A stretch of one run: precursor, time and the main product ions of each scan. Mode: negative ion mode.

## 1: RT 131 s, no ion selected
| Product m/z | height |
| :--- | :--- |
| 302.6 | 18 |
| 315.0 | 12 |
| 318.9 | 36 |
| 335.8 | 27 |
| 339.7 | 82 |
| 358.4 | 55 |
| 369.0 | 100 |
| 387.3 | 9 |
| 551.3 | 9 |
| 575.0 | 64 |

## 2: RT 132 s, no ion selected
| Product m/z | height |
| :--- | :--- |
| 302.6 | 34 |
| 338.7 | 17 |
| 358.9 | 100 |
| 369.8 | 63 |
| 388.5 | 11 |
| 402.0 | 51 |
| 451.4 | 17 |
| 464.0 | 26 |
| 506.2 | 43 |
| 594.2 | 14 |
| 679.3 | 9 |
| 760.0 | 23 |

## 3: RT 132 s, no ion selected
| Product m/z | height |
| :--- | :--- |
| 320.8 | 100 |
| 380.0 | 50 |
| 424.0 | 79 |
| 441.4 | 35 |

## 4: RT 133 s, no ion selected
| Product m/z | height |
| :--- | :--- |
| 302.2 | 28 |
| 318.0 | 7 |
| 321.7 | 79 |
| 332.0 | 28 |
| 340.0 | 28 |
| 359.1 | 100 |
| 370.9 | 41 |
| 401.0 | 14 |
| 508.7 | 10 |

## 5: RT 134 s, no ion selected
| Product m/z | height |
| :--- | :--- |
| 314.0 | 36 |
| 319.8 | 45 |
| 358.7 | 100 |
| 370.6 | 27 |
| 404.0 | 18 |
| 419.0 | 27 |
| 778.0 | 55 |

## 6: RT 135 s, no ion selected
| Product m/z | height |
| :--- | :--- |
| 312.4 | 25 |
| 319.0 | 88 |
| 358.9 | 92 |
| 366.0 | 38 |
| 386.8 | 100 |
| 532.0 | 50 |

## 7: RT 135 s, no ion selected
| Product m/z | height |
| :--- | :--- |
| 335.2 | 80 |
| 339.9 | 100 |
| 354.3 | 20 |
| 358.9 | 67 |
| 363.0 | 100 |
| 378.0 | 53 |
| 404.0 | 53 |
| 434.3 | 93 |
| 462.2 | 47 |
| 476.0 | 27 |
| 497.4 | 40 |

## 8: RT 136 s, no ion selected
| Product m/z | height |
| :--- | :--- |
| 302.0 | 100 |
| 318.5 | 19 |
| 322.8 | 26 |
| 338.6 | 22 |
| 358.7 | 52 |
| 398.6 | 44 |
| 404.4 | 7 |
| 407.8 | 41 |
| 424.0 | 15 |
| 444.0 | 15 |
| 452.4 | 100 |

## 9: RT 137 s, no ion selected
| Product m/z | height |
| :--- | :--- |
| 302.6 | 23 |
| 339.1 | 46 |
| 360.0 | 100 |
| 369.4 | 23 |
| 404.0 | 69 |
| 421.2 | 50 |
| 445.7 | 12 |
| 533.0 | 31 |

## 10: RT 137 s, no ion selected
| Product m/z | height |
| :--- | :--- |
| 302.6 | 23 |
| 313.0 | 15 |
| 321.8 | 62 |
| 340.9 | 100 |
| 354.9 | 23 |
| 402.4 | 38 |
| 419.2 | 54 |
| 473.0 | 46 |
| 487.5 | 12 |
| 547.2 | 19 |
| 667.0 | 35 |

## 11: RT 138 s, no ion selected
| Product m/z | height |
| :--- | :--- |
| 315.4 | 31 |
| 342.0 | 66 |
| 359.1 | 100 |
| 370.0 | 12 |
| 402.0 | 25 |
| 446.3 | 44 |
| 470.0 | 47 |
| 486.7 | 9 |

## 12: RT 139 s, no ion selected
| Product m/z | height |
| :--- | :--- |
| 314.4 | 9 |
| 342.7 | 16 |
| 358.7 | 42 |
| 378.9 | 100 |
| 402.2 | 40 |
| 421.0 | 16 |
| 431.4 | 21 |
| 466.0 | 21 |
| 475.6 | 18 |
| 487.0 | 26 |
| 566.2 | 9 |
| 659.0 | 16 |

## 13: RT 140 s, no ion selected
| Product m/z | height |
| :--- | :--- |
| 322.6 | 67 |
| 340.0 | 53 |
| 380.6 | 12 |
| 407.2 | 8 |
| 421.7 | 24 |
| 455.4 | 10 |
| 459.5 | 4 |
| 475.3 | 6 |
| 483.5 | 14 |
| 501.8 | 14 |
| 507.0 | 41 |
| 532.0 | 100 |
| 549.0 | 24 |
| 574.0 | 8 |
| 679.4 | 12 |
| 753.8 | 16 |

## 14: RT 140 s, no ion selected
| Product m/z | height |
| :--- | :--- |
| 340.7 | 100 |
| 350.0 | 13 |
| 379.3 | 20 |
| 384.8 | 33 |
| 400.3 | 47 |
| 424.0 | 13 |
| 485.8 | 53 |
| 502.6 | 17 |
| 507.1 | 73 |
| 544.2 | 47 |
| 568.0 | 30 |
| 580.5 | 7 |
| 627.0 | 40 |
| 678.9 | 40 |
| 751.4 | 20 |

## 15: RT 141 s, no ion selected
| Product m/z | height |
| :--- | :--- |
| 301.5 | 11 |
| 312.8 | 38 |
| 341.2 | 100 |
| 355.2 | 22 |
| 360.1 | 73 |
| 368.0 | 27 |
| 391.5 | 5 |
| 400.4 | 54 |
| 408.0 | 22 |
| 427.6 | 24 |
| 431.5 | 11 |
| 446.8 | 22 |
| 473.5 | 35 |

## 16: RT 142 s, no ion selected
| Product m/z | height |
| :--- | :--- |
| 315.3 | 15 |
| 322.7 | 100 |
| 339.0 | 20 |
| 358.9 | 80 |
| 397.5 | 10 |
| 427.4 | 30 |
| 571.0 | 60 |
| 761.5 | 10 |

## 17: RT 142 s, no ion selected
| Product m/z | height |
| :--- | :--- |
| 320.6 | 80 |
| 341.0 | 80 |
| 354.2 | 100 |
| 387.2 | 60 |
| 406.4 | 40 |
| 425.5 | 67 |
| 442.5 | 13 |
| 450.0 | 27 |
| 458.6 | 40 |
| 489.0 | 80 |
| 506.0 | 60 |
| 571.0 | 80 |
| 618.1 | 40 |
| 717.4 | 40 |
| 744.5 | 13 |

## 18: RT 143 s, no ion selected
| Product m/z | height |
| :--- | :--- |
| 341.9 | 46 |
| 357.6 | 100 |
| 428.2 | 68 |
| 467.7 | 50 |
| 584.2 | 32 |

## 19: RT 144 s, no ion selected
| Product m/z | height |
| :--- | :--- |
| 324.8 | 20 |
| 359.1 | 100 |
| 404.3 | 69 |
| 424.0 | 8 |
| 566.7 | 6 |
| 637.0 | 43 |
| 795.8 | 8 |

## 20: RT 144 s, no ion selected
| Product m/z | height |
| :--- | :--- |
| 320.7 | 43 |
| 358.2 | 52 |
| 386.1 | 15 |
| 419.6 | 12 |
| 463.1 | 100 |
| 486.0 | 20 |
| 508.0 | 10 |
| 778.6 | 18 |

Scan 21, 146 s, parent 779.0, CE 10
| Product m/z | height |
| :--- | :--- |
| 335.1 | 39 |
| 337.0 | 51 |
| 341.0 | 41 |
| 345.9 | 34 |
| 424.9 | 38 |
| 459.0 | 58 |
| 462.9 | 38 |
| 468.9 | 38 |
| 474.9 | 62 |
| 490.8 | 66 |
| 498.9 | 63 |
| 500.9 | 35 |
| 507.0 | 38 |
| 508.8 | 55 |
| 516.9 | 80 |
| 523.0 | 48 |
| 534.9 | 99 |
| 552.9 | 39 |
| 554.9 | 56 |
| 574.9 | 83 |
| 590.9 | 42 |
| 592.9 | 59 |
| 615.0 | 68 |
| 631.0 | 38 |
| 633.0 | 76 |
| 699.0 | 45 |
| 718.9 | 38 |
| 778.8 | 100 |

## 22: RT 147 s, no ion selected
| Product m/z | height |
| :--- | :--- |
| 302.6 | 50 |
| 324.5 | 20 |
| 346.8 | 100 |
| 354.8 | 100 |
| 386.9 | 70 |
| 511.7 | 30 |
| 533.6 | 100 |

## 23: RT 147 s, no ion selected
| Product m/z | height |
| :--- | :--- |
| 314.8 | 44 |
| 338.8 | 100 |
| 362.0 | 22 |
| 378.0 | 100 |
| 382.3 | 78 |
| 421.6 | 56 |
| 452.5 | 22 |
| 499.5 | 100 |

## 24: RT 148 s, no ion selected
| Product m/z | height |
| :--- | :--- |
| 314.6 | 33 |
| 318.0 | 100 |
| 358.6 | 62 |
| 378.4 | 24 |
| 404.4 | 95 |
| 519.4 | 29 |
| 718.6 | 24 |

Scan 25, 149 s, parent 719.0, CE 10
| Product m/z | height |
| :--- | :--- |
| 315.1 | 19 |
| 343.0 | 22 |
| 371.0 | 23 |
| 413.0 | 18 |
| 417.0 | 19 |
| 424.9 | 23 |
| 428.9 | 18 |
| 434.9 | 20 |
| 436.9 | 19 |
| 450.9 | 37 |
| 468.9 | 21 |
| 475.0 | 39 |
| 482.9 | 29 |
| 490.9 | 19 |
| 508.9 | 23 |
| 514.8 | 30 |
| 518.9 | 33 |
| 534.9 | 34 |
| 538.9 | 19 |
| 554.9 | 31 |
| 558.9 | 23 |
| 574.9 | 23 |
| 594.9 | 23 |
| 638.8 | 30 |
| 658.9 | 32 |
| 698.9 | 19 |
| 718.9 | 100 |
| 719.3 | 25 |

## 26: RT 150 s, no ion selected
| Product m/z | height |
| :--- | :--- |
| 320.0 | 21 |
| 335.4 | 9 |
| 359.0 | 100 |
| 388.6 | 11 |
| 423.3 | 67 |
| 468.6 | 11 |
| 488.0 | 7 |
| 501.2 | 14 |
| 512.0 | 14 |

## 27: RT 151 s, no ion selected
| Product m/z | height |
| :--- | :--- |
| 313.8 | 40 |
| 320.4 | 100 |
| 341.4 | 60 |

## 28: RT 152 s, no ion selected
| Product m/z | height |
| :--- | :--- |
| 321.4 | 33 |
| 339.5 | 10 |
| 385.6 | 24 |
| 403.1 | 100 |
| 418.0 | 86 |
| 533.6 | 29 |

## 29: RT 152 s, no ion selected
| Product m/z | height |
| :--- | :--- |
| 334.5 | 20 |
| 343.2 | 100 |
| 346.4 | 100 |
| 375.6 | 100 |
| 453.8 | 100 |
| 470.3 | 30 |

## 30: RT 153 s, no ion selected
| Product m/z | height |
| :--- | :--- |
| 324.3 | 17 |
| 362.3 | 100 |
| 398.3 | 33 |
| 404.6 | 33 |
| 431.6 | 56 |
| 453.5 | 33 |
| 560.1 | 67 |
| 577.7 | 17 |

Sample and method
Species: Mus musculus
Acquired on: ABI Sciex 5500 QTrap
Preparation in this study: Lens homogenized in PBS, chloroform/methanol extraction with NaCl phase separation, dried organic phase reconstituted in chloroform/methanol; reversed-phase C18 LC, negative mode on ABI Sciex 5500 QTrap (EMS with IDA, precursor scans).
Genotype: wild type
Material: embryonic eye lens
Method: precursor scan 255, negative mode, C18
Time: embryonic day 18.5
Sample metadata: sample source: Eye lens tissue
Project: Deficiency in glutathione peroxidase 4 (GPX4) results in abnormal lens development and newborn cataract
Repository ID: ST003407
